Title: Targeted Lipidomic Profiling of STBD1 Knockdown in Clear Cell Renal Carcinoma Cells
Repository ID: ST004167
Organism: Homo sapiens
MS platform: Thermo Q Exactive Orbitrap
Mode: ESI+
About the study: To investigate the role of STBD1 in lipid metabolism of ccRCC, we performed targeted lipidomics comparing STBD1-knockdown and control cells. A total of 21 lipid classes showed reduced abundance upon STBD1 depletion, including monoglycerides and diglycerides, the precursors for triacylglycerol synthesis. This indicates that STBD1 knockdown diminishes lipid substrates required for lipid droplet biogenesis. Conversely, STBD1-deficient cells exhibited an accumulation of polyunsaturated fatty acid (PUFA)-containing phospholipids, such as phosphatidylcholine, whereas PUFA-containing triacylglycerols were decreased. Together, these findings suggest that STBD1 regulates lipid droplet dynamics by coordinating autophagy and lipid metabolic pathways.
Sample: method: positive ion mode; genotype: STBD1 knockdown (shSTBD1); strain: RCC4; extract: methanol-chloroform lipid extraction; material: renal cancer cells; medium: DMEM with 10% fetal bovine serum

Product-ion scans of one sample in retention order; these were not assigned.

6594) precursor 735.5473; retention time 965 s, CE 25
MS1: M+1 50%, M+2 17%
strong (>30%): 79.329 86.354 93.385 97.479 97.486 184.074 281.132 333.598

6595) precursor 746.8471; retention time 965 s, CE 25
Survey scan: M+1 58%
strong (>30%): 184.073 746.849
medium (5-30%): 82.983 139.017 580.343 580.435
weak (<5%): 295.053

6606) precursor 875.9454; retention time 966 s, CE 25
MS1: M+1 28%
strong (>30%): 549.617 875.946
medium (5-30%): 353.352 354.357 548.615 580.428
weak (<5%): 95.086 580.348 746.390 778.935

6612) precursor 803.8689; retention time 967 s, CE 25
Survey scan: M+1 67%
strong (>30%): 282.279 803.869
medium (5-30%): 522.598

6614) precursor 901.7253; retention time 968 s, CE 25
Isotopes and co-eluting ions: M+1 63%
strong (>30%): 901.727
medium (5-30%): 184.074 573.487 645.490
weak (<5%): 81.071 95.086 351.228 551.503 623.504 830.478

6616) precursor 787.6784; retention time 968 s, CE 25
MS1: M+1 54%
strong (>30%): 787.679
medium (5-30%): 184.074 509.456 545.460
weak (<5%): 95.086 211.206 398.773 523.473 531.435 746.769

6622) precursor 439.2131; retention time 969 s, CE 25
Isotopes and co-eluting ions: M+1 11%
strong (>30%): 88.113 102.128
medium (5-30%): 76.237 78.128 97.483 98.641 120.154 167.374 265.672 343.578

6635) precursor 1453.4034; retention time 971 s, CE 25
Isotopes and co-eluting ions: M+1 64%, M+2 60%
strong (>30%): 274.969 603.532
medium (5-30%): 290.292 342.043 666.896 1044.604 1442.925

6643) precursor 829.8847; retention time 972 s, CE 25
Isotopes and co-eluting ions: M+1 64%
strong (>30%): 829.885
medium (5-30%): 308.295 522.598

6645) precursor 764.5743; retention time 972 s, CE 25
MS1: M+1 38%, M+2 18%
strong (>30%): 102.128

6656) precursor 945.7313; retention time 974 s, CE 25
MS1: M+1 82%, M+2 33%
strong (>30%): 945.725
medium (5-30%): 75.883 88.113 102.128 133.982 202.099

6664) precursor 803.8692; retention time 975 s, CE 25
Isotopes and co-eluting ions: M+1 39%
strong (>30%): 282.279 803.870
medium (5-30%): 522.598
weak (<5%): 134.919 142.898 208.258 499.355 753.118

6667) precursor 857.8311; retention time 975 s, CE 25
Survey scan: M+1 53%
strong (>30%): 83.086 95.086 97.102 515.876

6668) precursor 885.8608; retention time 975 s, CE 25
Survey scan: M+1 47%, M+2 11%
strong (>30%): 80.949 827.702
medium (5-30%): 75.100 479.224 480.669 806.503

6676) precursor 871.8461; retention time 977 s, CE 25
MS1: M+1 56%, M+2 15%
strong (>30%): 82.890 184.074 361.671 436.431 466.485 491.141

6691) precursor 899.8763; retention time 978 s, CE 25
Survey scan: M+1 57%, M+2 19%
strong (>30%): 88.113
medium (5-30%): 580.538
weak (<5%): 81.071 95.086 579.535 601.519

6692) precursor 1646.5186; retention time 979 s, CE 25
strong (>30%): 834.754
medium (5-30%): 92.751 592.530
weak (<5%): 570.548 833.745 835.756

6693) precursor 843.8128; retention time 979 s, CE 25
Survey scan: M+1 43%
strong (>30%): 523.469 584.562
medium (5-30%): 95.086 102.991 184.074 220.881 224.043 603.164

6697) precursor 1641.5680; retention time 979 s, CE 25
strong (>30%): 97.482 828.707 829.712 834.749 835.758 836.753
medium (5-30%): 203.899 230.224 570.543 805.444

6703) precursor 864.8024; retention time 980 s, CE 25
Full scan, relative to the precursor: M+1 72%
strong (>30%): 97.484
medium (5-30%): 95.121 230.651 298.990 479.968

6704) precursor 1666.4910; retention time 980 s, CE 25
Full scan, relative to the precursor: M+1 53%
strong (>30%): 97.482 834.755 835.753 853.726 854.730
medium (5-30%): 369.237 464.429 509.960 571.639 771.029

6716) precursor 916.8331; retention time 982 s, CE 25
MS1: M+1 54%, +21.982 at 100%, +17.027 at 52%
strong (>30%): 101.866 110.075 184.073 203.992 580.358
medium (5-30%): 80.110 130.082 158.011 395.901

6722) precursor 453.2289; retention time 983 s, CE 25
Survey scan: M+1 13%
strong (>30%): 102.128

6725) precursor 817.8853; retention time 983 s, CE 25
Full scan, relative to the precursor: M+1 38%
strong (>30%): 817.878
medium (5-30%): 90.876 296.295 522.597
weak (<5%): 87.974 90.871 129.070 167.156 473.849 570.910

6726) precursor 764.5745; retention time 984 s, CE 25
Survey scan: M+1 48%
strong (>30%): 102.128

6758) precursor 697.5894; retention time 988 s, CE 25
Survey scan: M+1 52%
strong (>30%): 329.245 697.589
weak (<5%): 234.963 236.144 278.911 316.159 426.030 522.677

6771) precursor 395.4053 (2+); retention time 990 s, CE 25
strong (>30%): 386.893 387.393 395.406
medium (5-30%): 177.384 337.847 580.364 580.444 732.741
weak (<5%): 86.388 555.006

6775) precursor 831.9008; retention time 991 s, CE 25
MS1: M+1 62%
strong (>30%): 831.901
medium (5-30%): 310.311 522.598

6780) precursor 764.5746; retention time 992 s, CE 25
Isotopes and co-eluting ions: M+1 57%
strong (>30%): 102.128

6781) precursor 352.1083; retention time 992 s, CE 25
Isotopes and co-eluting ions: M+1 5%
strong (>30%): 102.128
medium (5-30%): 97.479
weak (<5%): 97.486

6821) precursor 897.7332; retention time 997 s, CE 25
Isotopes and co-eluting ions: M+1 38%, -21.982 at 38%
strong (>30%): 829.725 897.729
medium (5-30%): 88.113 98.950 573.484 829.580
weak (<5%): 81.071 192.124 440.488 619.738

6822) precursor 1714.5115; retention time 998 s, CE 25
strong (>30%): 855.743 856.746 881.758 882.760
medium (5-30%): 97.478 97.485 577.518 599.502 907.773 908.779

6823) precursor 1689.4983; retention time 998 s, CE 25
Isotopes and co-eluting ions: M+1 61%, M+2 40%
strong (>30%): 855.742 856.745 881.758 882.761
medium (5-30%): 97.483 551.500 577.517 599.501 829.726 830.732

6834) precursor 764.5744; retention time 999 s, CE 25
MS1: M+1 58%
strong (>30%): 102.128

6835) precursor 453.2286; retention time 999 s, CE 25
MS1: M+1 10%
strong (>30%): 102.128
weak (<5%): 97.482

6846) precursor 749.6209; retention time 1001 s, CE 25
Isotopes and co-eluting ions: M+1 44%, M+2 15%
strong (>30%): 381.276 749.619
medium (5-30%): 127.848 310.210 572.094 606.495 631.168 719.618

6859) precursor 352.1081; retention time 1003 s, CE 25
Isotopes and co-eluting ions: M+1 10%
strong (>30%): 102.128
medium (5-30%): 97.483

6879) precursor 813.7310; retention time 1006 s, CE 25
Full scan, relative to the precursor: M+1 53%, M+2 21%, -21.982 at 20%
strong (>30%): 813.731
weak (<5%): 85.102 99.880 184.074 218.082 276.816 537.529 557.490 559.510

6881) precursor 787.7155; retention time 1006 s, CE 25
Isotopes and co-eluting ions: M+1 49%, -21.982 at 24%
strong (>30%): 787.714
medium (5-30%): 184.073
weak (<5%): 85.102 580.370 580.443

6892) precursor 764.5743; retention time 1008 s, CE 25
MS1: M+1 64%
strong (>30%): 102.128

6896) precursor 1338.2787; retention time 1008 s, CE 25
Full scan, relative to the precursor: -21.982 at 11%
strong (>30%): 680.634
medium (5-30%): 312.289
weak (<5%): 369.352 679.630 681.638

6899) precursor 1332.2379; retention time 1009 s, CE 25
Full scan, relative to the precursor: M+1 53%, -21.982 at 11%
strong (>30%): 305.245 369.352 673.590 674.594 680.633 681.637
medium (5-30%): 161.133 306.247 312.290 313.292

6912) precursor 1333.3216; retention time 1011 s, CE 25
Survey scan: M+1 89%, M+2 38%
strong (>30%): 369.352
medium (5-30%): 161.132 230.226 673.590 674.593 680.615 681.636 682.637 928.344 1106.892

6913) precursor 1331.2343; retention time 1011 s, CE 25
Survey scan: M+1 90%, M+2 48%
strong (>30%): 673.590 680.635
medium (5-30%): 137.960 230.767 305.244 312.288 396.975 410.373 802.973 1084.297

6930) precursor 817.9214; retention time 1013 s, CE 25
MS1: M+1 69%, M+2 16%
strong (>30%): 522.598 548.613 817.922
medium (5-30%): 90.880 296.331

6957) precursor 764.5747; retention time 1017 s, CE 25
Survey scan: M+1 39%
strong (>30%): 102.128

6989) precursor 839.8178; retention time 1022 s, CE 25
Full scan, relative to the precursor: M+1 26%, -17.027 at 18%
strong (>30%): 85.102 96.932 205.048 344.318 344.361 361.030 565.543 566.539 756.063 791.342

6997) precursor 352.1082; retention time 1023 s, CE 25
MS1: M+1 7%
strong (>30%): 102.128

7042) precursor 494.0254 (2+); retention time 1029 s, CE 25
strong (>30%): 282.316 327.373 472.505 473.005 705.734
medium (5-30%): 97.483 141.102 353.372 494.024 660.673

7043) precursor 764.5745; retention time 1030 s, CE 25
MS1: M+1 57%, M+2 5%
strong (>30%): 102.128

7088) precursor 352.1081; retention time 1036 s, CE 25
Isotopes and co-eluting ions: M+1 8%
strong (>30%): 102.128
medium (5-30%): 230.179
weak (<5%): 87.108 102.103 239.118 332.725

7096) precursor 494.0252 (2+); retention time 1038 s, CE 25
strong (>30%): 282.316 472.505 473.005 705.735
medium (5-30%): 97.480 327.374 353.371 494.025 565.643 660.675

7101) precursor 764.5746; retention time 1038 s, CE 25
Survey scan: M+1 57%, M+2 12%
strong (>30%): 102.128

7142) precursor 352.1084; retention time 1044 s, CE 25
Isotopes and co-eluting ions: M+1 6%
strong (>30%): 102.128
medium (5-30%): 97.480
weak (<5%): 77.163

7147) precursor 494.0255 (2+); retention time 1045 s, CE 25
strong (>30%): 282.316 327.373 472.504 473.005 705.737
medium (5-30%): 184.145 353.371 494.021 565.639 660.680

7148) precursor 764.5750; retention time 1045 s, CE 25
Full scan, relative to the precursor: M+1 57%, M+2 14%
strong (>30%): 102.128

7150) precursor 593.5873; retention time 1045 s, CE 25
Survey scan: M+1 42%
strong (>30%): 85.102 593.586
medium (5-30%): 95.086 99.117 113.133
weak (<5%): 81.071 83.086 97.102 109.102 127.149

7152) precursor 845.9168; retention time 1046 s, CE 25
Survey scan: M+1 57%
strong (>30%): 324.326 845.916
medium (5-30%): 93.990
weak (<5%): 548.615

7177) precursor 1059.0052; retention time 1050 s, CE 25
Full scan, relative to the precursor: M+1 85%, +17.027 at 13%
strong (>30%): 88.113
medium (5-30%): 97.480
weak (<5%): 97.486

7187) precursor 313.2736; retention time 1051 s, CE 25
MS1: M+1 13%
strong (>30%): 81.071 95.086 97.102 271.228 313.272
medium (5-30%): 83.086 123.117 230.025 251.252 253.217

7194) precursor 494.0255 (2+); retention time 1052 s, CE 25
strong (>30%): 282.316 472.505 705.734
medium (5-30%): 327.373 353.372 473.005 494.022 565.639 660.678 706.735

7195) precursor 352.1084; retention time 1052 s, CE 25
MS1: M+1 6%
strong (>30%): 102.128

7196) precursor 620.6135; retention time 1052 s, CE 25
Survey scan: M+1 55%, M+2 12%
strong (>30%): 620.613
weak (<5%): 94.883 131.822 155.145 155.156 230.202

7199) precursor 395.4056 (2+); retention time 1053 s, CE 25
strong (>30%): 386.892 395.405
medium (5-30%): 97.481 199.498 337.850 387.395 391.840 549.356 628.223 705.750

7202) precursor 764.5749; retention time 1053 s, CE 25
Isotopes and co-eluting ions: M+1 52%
strong (>30%): 102.128

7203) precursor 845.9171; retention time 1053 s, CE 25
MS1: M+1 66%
strong (>30%): 324.326 845.916
medium (5-30%): 93.990
weak (<5%): 86.900 212.967 335.011 563.892 573.430

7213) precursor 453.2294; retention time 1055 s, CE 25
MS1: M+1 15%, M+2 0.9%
strong (>30%): 102.128

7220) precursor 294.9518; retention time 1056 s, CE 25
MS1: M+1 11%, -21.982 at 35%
strong (>30%): 294.952
medium (5-30%): 81.071 90.977 91.880 117.038 165.101 230.076 277.215 290.786

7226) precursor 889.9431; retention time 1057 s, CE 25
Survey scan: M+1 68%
strong (>30%): 368.353 889.942
medium (5-30%): 98.883 340.321
weak (<5%): 98.876 548.613

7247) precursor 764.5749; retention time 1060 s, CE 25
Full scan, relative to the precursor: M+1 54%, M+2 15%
strong (>30%): 102.128

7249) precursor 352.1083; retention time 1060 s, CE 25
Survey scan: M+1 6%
strong (>30%): 102.128
medium (5-30%): 97.483

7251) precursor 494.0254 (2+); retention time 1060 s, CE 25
strong (>30%): 282.316 472.505 705.737
medium (5-30%): 97.479 97.486 141.103 327.373 353.371 473.004 660.673

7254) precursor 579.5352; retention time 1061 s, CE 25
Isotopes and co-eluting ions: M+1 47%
strong (>30%): 95.086 579.534
medium (5-30%): 81.071 83.086 85.102 97.102 109.102 239.238 267.268 373.663

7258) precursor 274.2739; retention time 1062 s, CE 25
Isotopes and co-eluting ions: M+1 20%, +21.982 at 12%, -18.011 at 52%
strong (>30%): 274.274
weak (<5%): 256.264

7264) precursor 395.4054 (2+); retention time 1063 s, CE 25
strong (>30%): 386.892 395.405
medium (5-30%): 77.589 97.483 198.001 259.431 337.850 360.379 387.394 725.972

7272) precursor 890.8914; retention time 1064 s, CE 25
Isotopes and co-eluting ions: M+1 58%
strong (>30%): 311.294 890.890
medium (5-30%): 98.988 606.618
weak (<5%): 866.989

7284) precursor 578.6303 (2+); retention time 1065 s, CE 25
strong (>30%): 578.630
medium (5-30%): 97.480
weak (<5%): 97.487 127.168 197.156 226.938 337.697 591.620 620.761 824.273

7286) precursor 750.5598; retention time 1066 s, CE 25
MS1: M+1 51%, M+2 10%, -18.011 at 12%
strong (>30%): 88.113
medium (5-30%): 97.482
weak (<5%): 75.658 212.145 222.378 302.382

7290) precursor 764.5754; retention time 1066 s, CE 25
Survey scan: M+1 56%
strong (>30%): 102.128

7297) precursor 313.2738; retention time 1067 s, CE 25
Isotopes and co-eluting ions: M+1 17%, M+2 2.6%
strong (>30%): 95.086 109.102 230.017 271.227 313.273
medium (5-30%): 80.949 83.086 85.102 121.101 204.967

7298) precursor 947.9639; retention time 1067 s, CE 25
strong (>30%): 947.963
medium (5-30%): 105.330
weak (<5%): 90.508 97.479 97.485 105.322 211.464 248.417 329.122

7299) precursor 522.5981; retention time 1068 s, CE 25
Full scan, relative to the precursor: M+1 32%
strong (>30%): 522.598
weak (<5%): 184.074 202.118 260.147 477.684

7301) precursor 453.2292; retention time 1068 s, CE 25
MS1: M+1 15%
strong (>30%): 102.128

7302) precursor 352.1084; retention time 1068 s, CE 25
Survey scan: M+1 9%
strong (>30%): 102.128
weak (<5%): 150.140 221.794

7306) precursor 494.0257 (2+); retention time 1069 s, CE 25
strong (>30%): 282.316 353.371 472.506 705.731
medium (5-30%): 97.484 327.372 331.849 473.005 494.023 660.674

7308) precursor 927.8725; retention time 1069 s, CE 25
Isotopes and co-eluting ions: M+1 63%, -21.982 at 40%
strong (>30%): 927.870
weak (<5%): 103.091 103.097 453.064 664.897 801.192 813.496

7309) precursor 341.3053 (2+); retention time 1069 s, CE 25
strong (>30%): 95.086 97.485 125.973 175.342 299.258 311.105 341.306 532.924

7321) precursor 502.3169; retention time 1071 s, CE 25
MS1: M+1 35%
strong (>30%): 88.113
medium (5-30%): 101.116 129.018 215.871 232.948 247.012 472.129

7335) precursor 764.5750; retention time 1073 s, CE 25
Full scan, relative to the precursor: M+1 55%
strong (>30%): 102.128

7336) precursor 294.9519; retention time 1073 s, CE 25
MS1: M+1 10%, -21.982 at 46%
strong (>30%): 277.216 294.951
medium (5-30%): 106.985 133.066 197.203 224.076

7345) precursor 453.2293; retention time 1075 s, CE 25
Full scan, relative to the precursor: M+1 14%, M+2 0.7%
strong (>30%): 102.128

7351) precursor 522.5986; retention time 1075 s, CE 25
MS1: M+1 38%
strong (>30%): 522.598
weak (<5%): 80.948 209.221 237.076

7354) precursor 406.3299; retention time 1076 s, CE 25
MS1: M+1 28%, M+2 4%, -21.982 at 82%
strong (>30%): 360.324 406.328
medium (5-30%): 162.400 397.559

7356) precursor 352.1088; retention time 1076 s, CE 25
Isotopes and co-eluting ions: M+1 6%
strong (>30%): 102.128
weak (<5%): 319.740

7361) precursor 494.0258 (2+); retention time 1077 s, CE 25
strong (>30%): 282.316 472.504 473.006 705.737
medium (5-30%): 97.485 327.374 353.372 565.638 660.680 662.705

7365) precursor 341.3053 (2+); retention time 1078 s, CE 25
strong (>30%): 77.404 95.086 97.102 210.424 299.260 341.305 548.284 579.779 580.329 580.413

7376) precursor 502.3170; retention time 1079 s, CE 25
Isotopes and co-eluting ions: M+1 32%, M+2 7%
strong (>30%): 88.113
medium (5-30%): 96.883 97.481 144.540 146.422 502.315

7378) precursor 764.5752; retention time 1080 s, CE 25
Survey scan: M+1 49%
strong (>30%): 102.128

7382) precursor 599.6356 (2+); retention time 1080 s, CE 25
strong (>30%): 599.635
weak (<5%): 97.479 97.484 115.414 158.772 245.124 338.841 522.600 548.612 730.331

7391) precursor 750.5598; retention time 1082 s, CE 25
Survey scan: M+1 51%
strong (>30%): 88.113
weak (<5%): 101.054 147.819 299.756 304.345 507.240 616.419
